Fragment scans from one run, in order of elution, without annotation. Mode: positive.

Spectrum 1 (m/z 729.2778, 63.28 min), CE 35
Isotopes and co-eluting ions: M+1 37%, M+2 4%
{"mz": [277.1302,278.2377,279.2386,323.1485,324.1695,435.2087,453.1613,454.2625,455.3303,530.2897,582.3218,583.3945,599.4405,600.3236,601.3446,712.3008,713.3801], "height": [12.16,6.38,3.97,9.48,4.65,4.35,10.30,7.31,3.49,4.56,6.00,4.43,27.88,100.00,51.61,7.29,4.03]}

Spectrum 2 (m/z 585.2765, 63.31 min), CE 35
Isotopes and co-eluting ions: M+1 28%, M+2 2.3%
{"mz": [437.3201,438.2791,455.1963,456.2417,509.3284,553.2830,567.3574], "height": [100.00,20.96,23.32,3.31,7.83,4.64,3.59]}

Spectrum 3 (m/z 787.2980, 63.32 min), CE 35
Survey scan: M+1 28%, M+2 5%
{"mz": [329.2732,457.2725,511.4177,563.2256,581.3906,638.5402,639.3672,656.4682,657.3465,711.2495,769.4418], "height": [9.54,4.97,3.12,3.45,8.46,3.06,13.26,22.14,100.00,4.14,4.72]}

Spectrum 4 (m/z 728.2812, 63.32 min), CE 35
{"mz": [271.2212,277.2440,322.2100,365.3455,434.1838,452.2141,528.2801,579.4081,580.3281,581.4081,597.3944,598.3527,599.3931,651.3439,709.2796,710.3589], "height": [3.06,17.08,8.13,3.16,6.16,14.25,3.28,5.53,9.24,3.25,13.84,100.00,32.84,3.36,87.89,38.31]}

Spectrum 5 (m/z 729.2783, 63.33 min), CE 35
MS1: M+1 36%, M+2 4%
{"mz": [277.1755,278.1938,323.0646,324.1107,435.2533,453.1082,454.1750,455.2433,530.2315,582.2888,583.2753,599.3184,600.2814,601.3034,712.2907,713.3459], "height": [9.75,7.23,9.45,5.81,3.83,11.07,8.37,3.42,3.64,7.86,4.50,20.95,100.00,45.83,7.12,3.74]}

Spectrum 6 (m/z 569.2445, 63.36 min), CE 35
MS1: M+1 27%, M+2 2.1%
{"mz": [277.1367,335.1623,421.2888,422.3346,439.1876,440.2837,493.3674,551.2724,552.2451], "height": [3.90,3.48,100.00,22.50,23.58,3.28,8.03,19.70,4.06]}

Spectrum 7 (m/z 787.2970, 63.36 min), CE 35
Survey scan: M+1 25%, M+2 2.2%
{"mz": [329.2075,457.3072,563.2610,581.2552,638.5432,639.4370,656.5728,657.3416,711.2682,768.7430], "height": [10.44,5.28,4.41,8.61,4.93,16.15,32.81,100.00,4.47,4.07]}

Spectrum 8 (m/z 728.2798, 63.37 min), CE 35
{"mz": [277.2425,322.1997,452.1843,579.2154,580.3566,597.4518,598.3331,599.3636,633.3676,709.3142,710.2966], "height": [10.21,3.50,7.51,4.92,4.73,9.16,49.39,17.32,3.02,100.00,37.40]}

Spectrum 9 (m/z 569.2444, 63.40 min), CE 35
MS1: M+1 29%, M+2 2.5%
{"mz": [277.1325,421.2859,422.2787,439.1737,493.3139,551.2678], "height": [4.11,100.00,16.52,21.68,7.98,13.10]}

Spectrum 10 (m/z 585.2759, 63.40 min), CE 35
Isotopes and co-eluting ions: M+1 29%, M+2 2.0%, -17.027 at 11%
{"mz": [437.3097,438.3078,455.1811,456.2045,509.2789,567.2947], "height": [100.00,21.30,21.25,4.10,8.48,4.70]}

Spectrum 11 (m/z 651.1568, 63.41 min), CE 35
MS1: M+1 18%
{"mz": [271.0477,433.2319,475.2687,519.1947,565.1742], "height": [100.00,3.36,3.29,67.24,5.08]}

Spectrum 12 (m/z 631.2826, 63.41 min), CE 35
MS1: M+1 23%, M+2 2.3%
{"mz": [599.2753,613.4747], "height": [100.00,3.26]}

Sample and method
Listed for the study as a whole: Petroselinum crispum, blank sample
Acquired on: LTQ-FT (Thermo Fisher Scientific)
This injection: treatment: cultivation shelf grown, 15N labeled; cultivar: Paramount; organism: Petroselinum crispum
Title: LC-MS analysis of parsley
